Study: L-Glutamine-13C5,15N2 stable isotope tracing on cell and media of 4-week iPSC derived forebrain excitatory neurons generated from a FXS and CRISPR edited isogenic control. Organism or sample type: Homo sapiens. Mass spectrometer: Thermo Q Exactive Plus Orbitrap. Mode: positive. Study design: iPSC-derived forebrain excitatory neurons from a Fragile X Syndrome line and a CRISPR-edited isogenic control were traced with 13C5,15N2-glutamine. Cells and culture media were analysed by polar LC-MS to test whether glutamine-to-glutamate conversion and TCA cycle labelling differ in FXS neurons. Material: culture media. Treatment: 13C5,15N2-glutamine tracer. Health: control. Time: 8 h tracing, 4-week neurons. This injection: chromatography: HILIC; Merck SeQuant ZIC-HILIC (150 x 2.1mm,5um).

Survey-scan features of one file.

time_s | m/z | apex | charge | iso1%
830 | 171.149 | 3.9e6 | - | -
830 | 111.092 | 1.8e6 | - | -
832 | 87.092 | 9.4e5 | - | -
836 | 111.092 | 1.8e6 | - | -
841 | 74.097 | 7.6e6 | - | -
843 | 116.071 | 3.3e6 | - | -
849 | 74.097 | 7.1e6 | - | -
855 | 171.149 | 3.8e6 | - | -
861 | 74.097 | 9.0e6 | - | -
861 | 123.056 | 3.2e6 | - | -
864 | 72.082 | 3.5e6 | - | -
867 | 72.081 | 3.7e6 | - | -
867 | 87.092 | 1.0e6 | - | -
868 | 74.097 | 9.5e6 | - | -
868 | 88.076 | 6.4e6 | - | -
868 | 171.149 | 4.1e6 | - | -
868 | 111.092 | 2.0e6 | - | -
868 | 130.159 | 1.6e6 | - | -
868 | 100.113 | 1.3e6 | - | -
877 | 116.071 | 3.2e6 | - | -
884 | 72.081 | 3.9e6 | - | -
887 | 74.097 | 7.8e6 | - | -
887 | 116.071 | 3.5e6 | - | -
890 | 88.076 | 5.8e6 | - | -
890 | 171.149 | 4.0e6 | - | -
896 | 72.082 | 3.9e6 | - | -
897 | 74.097 | 9.1e6 | - | -
897 | 111.092 | 1.9e6 | - | -
899 | 72.081 | 4.1e6 | - | -
905 | 171.149 | 4.0e6 | - | -
905 | 116.071 | 3.2e6 | - | -
907 | 123.056 | 3.2e6 | - | -
909 | 123.041 | 1.5e6 | - | -
910 | 74.097 | 8.8e6 | - | -
910 | 158.165 | 2.7e6 | - | -
913 | 164.067 | 1.0e6 | - | -
918 | 114.092 | 1.4e6 | - | -
922 | 88.076 | 6.0e6 | - | -
923 | 100.113 | 1.2e6 | - | -
934 | 74.097 | 9.2e6 | - | -
934 | 116.071 | 3.5e6 | - | -
937 | 158.165 | 4.7e6 | - | -
938 | 111.092 | 1.9e6 | - | -
944 | 171.149 | 4.1e6 | - | -
945 | 128.954 | 2.0e6 | - | -
945 | 130.159 | 1.9e6 | - | -
945 | 114.092 | 1.5e6 | - | -
947 | 87.092 | 1.3e6 | - | -
948 | 116.071 | 3.9e6 | - | -
954 | 114.092 | 1.5e6 | - | -
955 | 88.076 | 6.7e6 | - | -
958 | 74.097 | 1.1e7 | - | -
958 | 171.149 | 4.3e6 | - | -
958 | 123.056 | 3.6e6 | - | -
958 | 111.092 | 2.4e6 | - | -
958 | 130.159 | 1.8e6 | - | -
958 | 100.113 | 1.3e6 | - | -
973 | 171.149 | 4.3e6 | - | -
973 | 100.113 | 1.4e6 | - | -
977 | 74.097 | 1.1e7 | - | -
980 | 72.082 | 7.6e6 | - | -
980 | 116.071 | 3.4e6 | - | -
980 | 114.092 | 1.5e6 | - | -
982 | 171.149 | 4.4e6 | - | -
982 | 87.092 | 1.3e6 | - | -
982 | 100.113 | 1.3e6 | - | -
984 | 128.954 | 2.7e7 | - | -
984 | 168.946 | 2.0e6 | - | -
